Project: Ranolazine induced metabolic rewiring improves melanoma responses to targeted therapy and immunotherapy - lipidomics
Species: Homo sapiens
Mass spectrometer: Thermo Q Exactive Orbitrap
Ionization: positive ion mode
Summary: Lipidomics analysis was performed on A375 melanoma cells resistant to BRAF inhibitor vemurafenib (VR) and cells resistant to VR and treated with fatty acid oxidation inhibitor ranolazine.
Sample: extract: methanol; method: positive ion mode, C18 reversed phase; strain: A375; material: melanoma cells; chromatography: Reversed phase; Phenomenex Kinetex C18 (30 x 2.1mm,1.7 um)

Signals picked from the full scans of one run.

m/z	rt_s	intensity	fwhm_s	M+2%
416.7327	14	3.2e5	10	-
191.0402	14	3.0e5	10	-
164.0294	14	2.9e5	7	-
150.0138	16	3.3e5	7	-
318.8867	16	3.2e5	6	-
135.0029	16	3.1e5	8	-
306.9066	16	2.8e5	7	-
144.0478	16	2.6e5	10	-
240.8598	16	2.4e5	12	-
226.0450	16	2.0e5	11	-
770.8044	17	3.2e5	5	-
462.8417	17	2.8e5	5	-
204.9676	18	3.2e5	5	-
358.8216	18	3.0e5	10	-
300.8627	18	2.9e5	11	-
470.8766	18	2.7e5	6	-
158.9219	19	1.8e5	7	-
206.0553	20	3.2e5	11	-
219.1016	20	3.1e5	6	-
734.3168	20	3.1e5	6	-
273.1673	20	1.7e5	19	-
145.0495	22	2.5e5	9	-
444.2381	23	2.0e5	9	-
175.1191	23	1.6e5	14	-
251.1254	23	7.2e4	15	-
417.2253	24	3.2e5	10	-
460.2702	24	1.5e5	7	-
148.0604	24	1.3e5	10	-
337.1986	24	7.4e4	18	-
166.0863	24	5.9e4	7	-
311.1465	24	5.8e4	14	-
228.1959	24	5.7e4	7	-
285.2062	25	8.3e4	10	-
459.2134	25	8.0e4	6	-
556.9960	25	4.8e4	6	-
331.2845	27	1.3e5	18	-
323.1469	27	7.8e4	13	-
371.2417	27	5.6e4	6	-
385.1840	27	5.2e4	13	-
128.1073	28	2.2e5	136	-
299.2218	28	1.2e5	10	-
215.1253	28	1.1e5	19	-
399.1913	28	1.1e5	7	-
261.1099	28	1.0e5	15	-
698.2559	28	5.3e4	87	-
413.2668	28	4.8e4	14	-
135.0841	28	4.5e4	88	-
341.1569	28	4.4e4	10	-
365.1936	28	3.3e4	10	-
339.2152	28	3.3e4	10	-
435.1688	29	1.6e5	9	40
377.1157	29	8.6e4	9	-
267.1205	29	6.2e4	13	-
367.1724	29	5.7e4	13	-
293.2095	29	3.9e4	15	-
218.1082	29	3.8e4	10	-
337.1628	29	3.3e4	18	-
281.1366	29	2.8e4	17	-
175.0343	30	4.3e4	8	-
307.1519	30	3.5e4	14	-
508.0041	32	7.2e4	33	-
315.1792	32	2.8e4	25	-
265.1801	32	2.6e4	66	-
354.2856	33	1.7e5	91	-
222.0054	33	2.8e4	14	-
313.2377	34	9.5e4	13	-
249.9080	34	2.9e4	57	-
188.1759	35	1.0e5	23	-
158.1654	35	4.0e4	26	-
356.0769	35	3.1e4	48	-
156.1386	35	2.9e4	81	-
369.8672	37	4.5e4	31	-
172.0971	37	1.6e4	32	-
480.2026	38	4.1e4	8	-
167.0707	38	2.0e4	53	-
759.2236	38	2.0e4	40	-
524.8085	38	1.8e4	12	-
489.8268	38	1.7e4	14	-
521.2293	39	1.8e5	10	-
628.1956	39	1.6e4	29	-
132.1334	39	1.5e4	12	-
512.0628	41	1.2e5	8	34
494.0726	41	3.5e4	12	-
528.0365	41	3.5e4	13	-
383.0626	41	2.2e4	5	-
632.0216	41	1.8e4	9	-
172.1528	41	1.8e4	16	-
277.1759	42	1.5e5	127	-
502.8259	42	3.1e4	26	-
758.2226	42	2.7e4	65	-
274.2744	42	2.1e4	9	-
699.2567	43	3.1e4	64	-
347.8851	43	2.3e4	30	-
199.9995	44	3.7e4	79	-
610.1853	44	2.5e4	64	-
192.1387	44	1.6e4	44	-
182.1180	44	1.3e4	17	-
642.3757	46	3.4e4	12	-
1006.3539	46	3.4e4	5	-
310.2016	46	1.6e4	12	-
258.1706	46	1.4e4	13	-
154.0867	46	1.4e4	9	-
140.0021	47	9.2e4	83	-
174.1129	47	1.8e4	36	-
223.0641	48	1.2e5	18	-
398.8407	48	2.5e4	38	-
504.0964	48	2.3e4	10	-
225.0434	48	1.9e4	16	-
646.4162	48	1.4e4	6	-
332.1712	48	1.3e4	10	-
199.0016	50	5.4e4	81	-
329.2692	50	5.2e4	30	-
369.2629	50	1.8e4	21	-
202.1442	50	1.6e4	43	-
611.1860	50	1.2e4	9	-
1032.3693	51	6.5e4	6	-
367.2472	51	2.6e4	52	-
224.0631	51	1.7e4	13	-
150.1281	51	1.5e4	18	-
372.1016	51	1.3e4	10	-
454.8450	51	1.2e4	6	-
167.0488	51	1.2e4	14	-
221.1178	52	7.6e4	16	-
294.2069	52	6.3e4	16	-
241.0864	52	3.5e4	77	-
311.2586	52	2.6e4	48	-
286.2383	52	1.6e4	22	-
185.0825	52	1.4e4	23	-
200.9971	54	2.2e4	51	-
332.2067	54	1.5e4	10	-
251.1858	55	2.7e4	78	-
212.1649	55	1.7e4	27	-
200.1650	55	1.4e4	5	-
385.2218	55	1.3e4	14	-
625.2379	56	3.8e4	84	-
202.1806	56	2.2e4	65	-
603.2941	56	2.2e4	9	-
345.2642	56	1.9e4	19	-
265.2530	56	1.4e4	22	-
361.2743	57	9.4e4	6	-
165.0513	57	8.4e4	70	-
621.3046	57	5.9e4	5	-
328.2571	57	2.9e4	35	-
139.9882	57	2.6e4	61	-
604.3873	57	1.8e4	17	-
447.1811	59	2.7e5	9	-
464.2078	59	1.3e5	6	-
534.2864	59	5.7e4	6	-
235.0972	59	2.2e4	5	-
202.0928	59	1.6e4	31	-
186.1856	59	1.3e4	21	-
288.2901	60	2.1e4	5	-
316.2852	60	1.8e4	5	-
144.1386	60	1.6e4	27	-
281.2115	60	1.5e4	10	-
184.0822	61	1.5e5	88	-
181.0288	61	1.2e5	78	-
152.0476	61	3.4e4	77	-
385.2740	61	3.2e4	6	-
158.0129	61	2.9e4	62	-
186.0800	61	2.3e4	56	-
332.2436	61	1.5e4	9	-
660.4904	63	5.0e4	7	-
244.1398	63	3.3e4	78	-
159.0331	63	2.9e4	78	-
316.1759	63	1.9e4	34	-
154.1228	63	1.5e4	13	-
381.2276	63	1.5e4	16	-
200.0598	64	1.3e5	88	-
616.4640	64	5.4e4	5	-
334.8857	64	1.9e4	43	-
341.1586	64	1.6e4	14	-
272.1498	64	1.5e4	23	-
528.4116	65	9.5e4	5	-
572.4377	65	6.7e4	5	-
229.1077	65	1.8e4	34	-
300.2902	65	1.7e4	5	-
351.2169	65	1.7e4	23	-
484.3854	67	1.2e5	7	-
363.2898	67	3.0e4	12	-
160.1335	67	1.9e4	47	-
446.3113	67	1.8e4	20	-
363.2528	67	1.8e4	21	-
329.1959	67	1.7e4	30	-
440.3592	68	1.3e5	5	-
468.3096	68	6.8e4	10	-
500.2779	68	3.5e4	5	-
501.2825	68	2.1e4	13	-
136.0219	68	1.5e4	8	-
396.3327	69	9.2e4	5	-
215.1280	69	2.7e4	17	-
272.2589	69	2.4e4	68	-
200.0234	69	1.8e4	36	-
299.1857	69	1.7e4	35	-
286.1655	69	1.4e4	12	-
335.2797	70	5.2e4	7	-
309.2276	70	2.1e4	39	-
180.1386	70	1.5e4	9	-
355.2122	70	1.5e4	13	-
345.1852	72	9.1e4	7	-
524.2994	72	6.2e4	10	-
326.2331	72	3.1e4	64	-
626.2360	72	2.8e4	82	-
219.2112	72	2.6e4	38	-
341.2695	72	2.2e4	26	-
285.2064	72	1.7e4	22	-
388.2547	73	1.7e4	21	-
476.2872	73	1.6e4	14	-
573.3414	73	1.5e4	13	-
257.2115	74	6.4e4	8	-
297.2049	74	6.2e4	8	-
149.0600	74	2.6e4	83	-
374.2544	74	1.6e4	9	-
494.3253	76	1.1e5	9	-
327.2536	77	1.4e5	9	-
362.2906	77	1.7e4	32	-
176.1398	78	3.2e4	75	-
479.3196	78	2.3e4	31	-
225.2217	78	2.1e4	8	-
315.1919	78	1.8e4	20	-
209.1289	78	1.8e4	44	-
254.1755	78	1.7e4	32	-
383.2434	78	1.5e4	16	-
313.1440	80	1.2e5	51	-
526.2940	80	1.0e5	6	-
634.4538	80	2.9e4	9	-
568.3419	80	2.4e4	5	-
273.1852	80	1.6e4	12	-
502.2940	81	1.9e5	6	-
332.3318	81	1.1e5	26	-
520.3412	81	7.6e4	10	-
239.2010	81	3.0e4	79	-
156.1023	81	2.6e4	79	-
686.2063	81	2.1e4	52	-
152.0709	81	1.9e4	52	-
466.3304	82	9.7e4	7	-
546.4012	82	2.8e4	16	-
371.3277	82	2.2e4	26	-
385.2221	82	1.8e4	29	-
286.2384	82	1.7e4	16	-
343.1750	82	1.7e4	16	-
390.3220	83	3.1e5	7	-
395.2776	83	2.8e5	9	-
431.3488	83	2.6e5	10	-
357.3007	83	2.3e5	16	-
339.2901	83	1.5e5	21	-
230.2482	83	1.2e5	96	-
265.2531	83	9.6e4	16	-
397.2939	83	5.5e4	18	-
411.2512	83	4.3e4	9	-
253.2530	83	3.2e4	23	-
318.3009	83	3.1e4	14	-
192.0740	83	2.4e4	81	-
458.3477	83	2.3e4	12	-
223.2061	83	1.8e4	14	-
185.0820	83	1.7e4	17	-
221.1905	83	1.7e4	20	-
310.2018	83	1.7e4	18	-
448.2905	83	1.6e4	22	-
281.2478	85	8.1e4	83	-
203.1132	85	5.5e4	115	-
267.1721	85	4.1e4	56	-
508.3409	85	4.0e4	13	-
235.2063	85	3.5e4	65	-
375.3115	85	3.4e4	10	-
247.2424	85	2.8e4	17	-
307.1906	85	2.4e4	70	-
502.3748	85	2.4e4	14	-
186.1129	85	2.4e4	62	-
177.0438	85	2.1e4	62	-
528.3094	86	1.7e5	5	-
403.2330	86	4.3e4	17	-
644.4951	86	2.6e4	9	-
444.2967	86	2.2e4	35	-
262.1654	86	2.2e4	56	-
420.2964	86	1.8e4	13	-
329.1961	86	1.8e4	14	-
282.2797	87	2.9e5	7	-
300.2903	87	1.6e5	7	-
600.4684	87	2.8e4	20	-
321.2794	87	2.2e4	22	-
231.2517	87	1.9e4	25	-
217.1956	87	1.9e4	31	-
599.3163	89	1.0e5	7	-
556.4419	89	4.2e4	30	-
210.1131	89	2.2e4	65	-
601.3360	90	2.0e5	4	-
315.1746	90	1.7e5	4	-
284.3317	90	1.2e5	14	-
512.4165	90	5.2e4	21	-
342.3093	90	4.0e4	12	-
518.3215	90	3.9e4	7	-
245.2268	90	3.0e4	40	-
240.2326	90	2.7e4	58	-
328.2572	90	2.6e4	10	-
208.1337	90	2.6e4	78	-
283.2273	90	2.3e4	65	-
226.1442	90	2.2e4	78	-
263.2374	91	6.4e4	58	-
468.3907	91	6.2e4	22	-
298.3474	91	6.1e4	21	-
219.0908	91	4.3e4	74	-
341.2692	91	2.7e4	12	-
260.1176	91	2.5e4	53	-
229.1077	91	1.9e4	14	-
313.2378	93	1.3e5	9	-
454.2939	93	1.0e5	8	-
302.3059	93	7.9e4	7	-
424.3641	93	5.1e4	30	-
380.3375	93	2.5e4	12	-
460.2920	93	2.3e4	47	-
369.1254	93	2.0e4	12	-
210.1208	93	1.8e4	27	-
326.3787	94	7.6e4	17	-
258.2796	94	4.1e4	25	-
476.3045	94	3.7e4	22	-
397.3327	94	3.2e4	27	-
544.3385	94	2.7e4	5	-
407.2773	94	2.6e4	10	-
299.2222	95	2.1e5	7	-
677.3811	95	9.5e4	9	-
434.3398	95	4.4e4	7	-
327.2173	95	3.6e4	21	-
363.3110	95	2.2e4	12	-
480.3098	96	2.8e5	8	-
285.2066	96	2.5e5	5	-
480.3458	96	2.2e5	7	-
530.3256	96	7.6e4	5	-
299.1859	96	4.8e4	18	-
313.2016	96	4.1e4	9	-
225.1853	96	3.0e4	83	-
448.2912	96	2.6e4	10	-
211.1443	96	2.5e4	81	-
369.2277	96	2.3e4	29	-
133.1015	96	2.2e4	60	-
419.3158	96	2.2e4	56	-
332.1709	96	2.2e4	44	-
271.1908	98	2.3e5	7	-
427.2676	98	2.1e5	9	18
482.3619	98	2.0e5	4	-
257.1751	98	2.0e5	7	-
445.1951	98	1.0e5	5	-
341.2093	98	1.0e5	5	-
570.4578	98	5.8e4	22	-
443.2409	98	5.8e4	13	-
463.3383	98	5.2e4	8	-
402.3585	98	5.2e4	22	-
614.4840	98	4.4e4	22	-
371.2800	98	4.0e4	16	-
153.1277	98	2.6e4	70	-
147.1171	98	2.5e4	65	-
658.5107	98	2.5e4	14	-
267.1960	98	2.5e4	78	-
343.1745	98	2.4e4	10	-
369.2643	98	2.4e4	9	-
161.1328	98	2.4e4	74	-
332.2070	98	2.3e4	46	-
215.1646	98	2.2e4	78	-
487.2664	98	2.0e4	5	-
502.3381	98	2.0e4	18	-
211.0972	98	2.0e4	61	-
243.1596	99	1.5e5	7	-
510.3571	99	5.9e4	8	-
259.1546	99	5.2e4	7	-
165.1278	99	2.5e4	79	-
200.1285	99	2.0e4	69	-
412.3905	100	1.7e5	5	-
229.1439	100	1.2e5	13	-
383.3163	100	9.0e4	5	-
319.3000	100	6.2e4	8	-
245.1388	100	4.2e4	16	-
152.1073	100	3.0e4	82	-
249.1854	100	2.9e4	82	-
177.0914	100	2.1e4	9	-
508.3775	102	1.2e5	4	-
482.4061	102	8.8e4	21	-
526.4320	102	7.9e4	22	-
297.0830	102	7.3e4	12	-
463.1314	102	7.0e4	5	-
360.3630	102	5.5e4	17	-
506.3616	102	5.5e4	10	-
445.1208	102	3.0e4	7	-
185.1540	102	2.4e4	77	-
250.0867	103	3.8e4	13	-
307.2636	103	3.1e4	39	-
677.4590	103	3.0e4	9	-
360.2385	103	2.9e4	56	-
699.2567	103	2.0e4	5	-
175.1485	103	2.0e4	12	-
464.3146	104	2.0e5	5	-
438.3798	104	8.5e4	18	-
410.3748	104	8.2e4	10	-
352.3214	104	7.2e4	10	-
251.0472	104	5.9e4	23	-
139.1232	104	5.1e4	72	-
359.2183	104	4.3e4	44	-
394.3537	104	3.7e4	14	-
494.3618	104	3.4e4	5	-
446.3118	104	2.9e4	34	-
344.2437	104	2.9e4	78	-
